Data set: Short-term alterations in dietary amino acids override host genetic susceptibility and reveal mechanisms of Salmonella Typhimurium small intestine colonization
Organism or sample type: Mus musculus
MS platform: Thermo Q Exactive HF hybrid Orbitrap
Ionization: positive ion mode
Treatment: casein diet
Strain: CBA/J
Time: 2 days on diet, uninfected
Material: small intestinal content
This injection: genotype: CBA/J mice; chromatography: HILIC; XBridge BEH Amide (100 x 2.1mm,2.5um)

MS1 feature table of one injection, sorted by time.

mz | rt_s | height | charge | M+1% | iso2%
102.1279 | 1621 | 5.5e5 | - | - | -
107.9669 | 1622 | 3.5e5 | - | - | -
102.1279 | 1624 | 5.7e5 | - | - | -
107.9668 | 1626 | 3.6e5 | - | - | -
102.1279 | 1626 | 5.9e5 | - | - | -
162.0762 | 1626 | 3.4e5 | - | - | -
102.1279 | 1627 | 6.0e5 | - | - | -
92.0372 | 1627 | 5.5e5 | - | - | -
118.0862 | 1627 | 4.2e5 | - | - | -
107.9668 | 1629 | 3.5e5 | - | - | -
118.0862 | 1629 | 4.2e5 | - | - | -
162.0761 | 1630 | 3.4e5 | - | - | -
107.9668 | 1630 | 3.8e5 | - | - | -
102.1278 | 1632 | 6.2e5 | - | - | -
162.0761 | 1634 | 3.6e5 | - | - | -
107.9668 | 1634 | 3.7e5 | - | - | -
92.0372 | 1634 | 5.5e5 | - | - | -
118.0862 | 1635 | 4.2e5 | - | - | -
102.1278 | 1636 | 6.1e5 | - | - | -
107.9668 | 1637 | 3.7e5 | - | - | -
162.0762 | 1638 | 3.4e5 | - | - | -
107.9668 | 1641 | 3.7e5 | - | - | -
162.0762 | 1642 | 3.3e5 | - | - | -
107.9668 | 1642 | 3.6e5 | - | - | -
102.1279 | 1642 | 6.0e5 | - | - | -
92.0373 | 1643 | 5.7e5 | - | - | -
118.0862 | 1644 | 3.9e5 | - | - | -
162.0762 | 1645 | 3.4e5 | - | - | -
107.9668 | 1645 | 3.8e5 | - | - | -
102.1279 | 1646 | 6.3e5 | - | - | -
102.1279 | 1648 | 6.3e5 | - | - | -
107.9668 | 1648 | 3.7e5 | - | - | -
116.0706 | 1649 | 3.3e5 | - | - | -
102.1279 | 1649 | 6.3e5 | - | - | -
162.0762 | 1650 | 3.4e5 | - | - | -
118.0862 | 1651 | 3.8e5 | - | - | -
102.1279 | 1651 | 6.3e5 | - | - | -
92.0373 | 1651 | 5.7e5 | - | - | -
494.8117 | 1652 | 4.5e5 | - | - | -
107.9668 | 1653 | 3.6e5 | - | - | -
102.1279 | 1653 | 6.4e5 | - | - | -
92.0372 | 1653 | 6.0e5 | - | - | -
107.9668 | 1653 | 3.7e5 | - | - | -
107.9668 | 1656 | 3.8e5 | - | - | -
107.9669 | 1657 | 3.7e5 | - | - | -
118.0862 | 1658 | 4.0e5 | - | - | -
92.0373 | 1659 | 6.0e5 | - | - | -
102.1279 | 1661 | 6.7e5 | - | - | -
162.0762 | 1662 | 3.3e5 | - | - | -
107.9668 | 1665 | 3.7e5 | - | - | -
107.9668 | 1666 | 3.7e5 | - | - | -
102.1279 | 1668 | 6.7e5 | - | - | -
118.0862 | 1668 | 3.6e5 | - | - | -
116.0706 | 1669 | 3.4e5 | - | - | -
102.1278 | 1669 | 6.7e5 | - | - | -
102.1279 | 1671 | 6.8e5 | - | - | -
92.0372 | 1671 | 6.2e5 | - | - | -
107.9668 | 1672 | 3.9e5 | - | - | -
118.0862 | 1674 | 3.6e5 | - | - | -
116.0706 | 1674 | 3.5e5 | - | - | -
92.0373 | 1675 | 5.6e5 | - | - | -
107.9668 | 1676 | 3.8e5 | - | - | -
118.0862 | 1677 | 3.6e5 | - | - | -
92.0373 | 1678 | 5.5e5 | - | - | -
118.0862 | 1678 | 3.4e5 | - | - | -
92.0372 | 1679 | 6.0e5 | - | - | -
107.9668 | 1679 | 3.9e5 | - | - | -
107.9668 | 1680 | 3.7e5 | - | - | -
118.0862 | 1680 | 3.5e5 | - | - | -
116.0706 | 1681 | 3.4e5 | - | - | -
102.1278 | 1683 | 7.1e5 | - | - | -
92.0372 | 1683 | 6.4e5 | - | - | -
162.0761 | 1683 | 3.4e5 | - | - | -
118.0862 | 1683 | 3.5e5 | - | - | -
92.0373 | 1684 | 5.8e5 | - | - | -
107.9668 | 1684 | 3.9e5 | - | - | -
162.0762 | 1684 | 3.2e5 | - | - | -
118.0862 | 1684 | 3.4e5 | - | - | -
107.9668 | 1687 | 3.7e5 | - | - | -
102.1278 | 1688 | 6.9e5 | - | - | -
107.9668 | 1688 | 3.7e5 | - | - | -
92.0373 | 1688 | 5.7e5 | - | - | -
102.1279 | 1689 | 7.0e5 | - | - | -
102.1279 | 1692 | 7.2e5 | - | - | -
107.9668 | 1693 | 3.8e5 | - | - | -
102.1278 | 1694 | 6.9e5 | - | - | -
102.1279 | 1695 | 7.3e5 | - | - | -
118.0862 | 1695 | 3.5e5 | - | - | -
107.9668 | 1696 | 3.8e5 | - | - | -
92.0372 | 1699 | 6.6e5 | - | - | -
107.9668 | 1699 | 3.8e5 | - | - | -
116.0706 | 1700 | 3.5e5 | - | - | -
102.1279 | 1701 | 7.4e5 | - | - | -
107.9668 | 1701 | 3.8e5 | - | - | -
102.1278 | 1703 | 7.2e5 | - | - | -
107.9668 | 1703 | 3.8e5 | - | - | -
92.0373 | 1704 | 6.2e5 | - | - | -
102.1278 | 1705 | 7.3e5 | - | - | -
102.1279 | 1705 | 7.0e5 | - | - | -
118.0862 | 1706 | 3.3e5 | - | - | -
102.1279 | 1708 | 7.4e5 | - | - | -
107.9668 | 1708 | 3.9e5 | - | - | -
102.1279 | 1709 | 7.6e5 | - | - | -
107.9668 | 1711 | 3.9e5 | - | - | -
102.1279 | 1713 | 7.2e5 | - | - | -
102.1278 | 1714 | 7.4e5 | - | - | -
118.0862 | 1714 | 3.2e5 | - | - | -
92.0372 | 1715 | 7.0e5 | - | - | -
107.9668 | 1715 | 3.7e5 | - | - | -
102.1279 | 1716 | 7.8e5 | - | - | -
116.0706 | 1717 | 3.6e5 | - | - | -
107.9668 | 1718 | 3.8e5 | - | - | -
102.1278 | 1719 | 7.6e5 | - | - | -
107.9668 | 1719 | 3.7e5 | - | - | -
116.0706 | 1720 | 3.7e5 | - | - | -
162.0762 | 1720 | 3.3e5 | - | - | -
107.9668 | 1724 | 3.8e5 | - | - | -
102.1279 | 1724 | 7.7e5 | - | - | -
102.1279 | 1726 | 7.9e5 | - | - | -
92.0373 | 1726 | 6.6e5 | - | - | -
116.0706 | 1726 | 4.1e5 | - | - | -
92.0372 | 1727 | 6.8e5 | - | - | -
107.9668 | 1728 | 3.8e5 | - | - | -
102.1279 | 1730 | 7.9e5 | - | - | -
92.0373 | 1730 | 7.3e5 | - | - | -
107.9668 | 1730 | 3.7e5 | - | - | -
162.0762 | 1733 | 3.2e5 | - | - | -
107.9668 | 1733 | 3.8e5 | - | - | -
102.1279 | 1733 | 7.7e5 | - | - | -
92.0373 | 1734 | 6.7e5 | - | - | -
92.0372 | 1735 | 6.6e5 | - | - | -
102.1279 | 1735 | 7.8e5 | - | - | -
107.9668 | 1737 | 3.8e5 | - | - | -
92.0373 | 1738 | 7.0e5 | - | - | -
107.9668 | 1739 | 3.8e5 | - | - | -
92.0372 | 1739 | 6.2e5 | - | - | -
107.9668 | 1742 | 3.8e5 | - | - | -
116.0706 | 1743 | 3.7e5 | - | - | -
92.0372 | 1743 | 6.8e5 | - | - | -
102.1279 | 1744 | 7.6e5 | - | - | -
107.9668 | 1744 | 3.8e5 | - | - | -
102.1279 | 1747 | 7.3e5 | - | - | -
102.1279 | 1748 | 7.4e5 | - | - | -
107.9668 | 1749 | 3.8e5 | - | - | -
102.1279 | 1749 | 7.6e5 | - | - | -
102.1279 | 1752 | 7.3e5 | - | - | -
116.0706 | 1752 | 3.7e5 | - | - | -
92.0373 | 1752 | 6.8e5 | - | - | -
107.9668 | 1753 | 3.9e5 | - | - | -
102.1279 | 1756 | 7.6e5 | - | - | -
107.9668 | 1756 | 3.9e5 | - | - | -
102.1279 | 1757 | 7.2e5 | - | - | -
92.0373 | 1757 | 6.4e5 | - | - | -
102.1279 | 1759 | 7.4e5 | - | - | -
107.9668 | 1760 | 4.0e5 | - | - | -
92.0372 | 1761 | 6.9e5 | - | - | -
92.0373 | 1762 | 6.4e5 | - | - | -
102.1279 | 1763 | 7.3e5 | - | - | -
107.9668 | 1763 | 3.8e5 | - | - | -
102.1279 | 1763 | 7.0e5 | - | - | -
107.9668 | 1763 | 3.8e5 | - | - | -
102.1279 | 1764 | 7.4e5 | - | - | -
116.0706 | 1764 | 3.8e5 | - | - | -
102.1278 | 1765 | 7.3e5 | - | - | -
92.0372 | 1766 | 6.3e5 | - | - | -
102.1279 | 1766 | 7.3e5 | - | - | -
92.0372 | 1767 | 6.7e5 | - | - | -
107.9668 | 1768 | 3.9e5 | - | - | -
102.1279 | 1768 | 7.3e5 | - | - | -
118.0862 | 1773 | 3.2e5 | - | - | -
102.1279 | 1773 | 7.3e5 | - | - | -
102.1279 | 1774 | 7.1e5 | - | - | -
92.0372 | 1775 | 6.8e5 | - | - | -
107.9668 | 1775 | 3.9e5 | - | - | -
102.1279 | 1776 | 6.9e5 | - | - | -
107.9668 | 1778 | 3.8e5 | - | - | -
102.1279 | 1778 | 7.0e5 | - | - | -
92.0373 | 1778 | 6.7e5 | - | - | -
102.1279 | 1779 | 7.2e5 | - | - | -
107.9668 | 1780 | 3.9e5 | - | - | -
92.0373 | 1782 | 6.0e5 | - | - | -
102.1279 | 1783 | 6.7e5 | - | - | -
107.9668 | 1785 | 3.8e5 | - | - | -
107.9668 | 1786 | 3.9e5 | - | - | -
92.0372 | 1786 | 6.8e5 | - | - | -
102.1278 | 1787 | 6.9e5 | - | - | -
102.1279 | 1788 | 6.8e5 | - | - | -
92.0372 | 1789 | 6.5e5 | - | - | -
107.9668 | 1790 | 3.9e5 | - | - | -
116.0705 | 1790 | 3.7e5 | - | - | -
92.0372 | 1791 | 6.8e5 | - | - | -
102.1278 | 1791 | 7.0e5 | - | - | -
92.0373 | 1793 | 5.9e5 | - | - | -
92.0372 | 1794 | 7.1e5 | - | - | -
116.0706 | 1794 | 3.6e5 | - | - | -
107.9668 | 1795 | 3.9e5 | - | - | -
92.0372 | 1796 | 6.4e5 | - | - | -
102.1278 | 1798 | 7.0e5 | - | - | -
107.9668 | 1799 | 3.9e5 | - | - | -
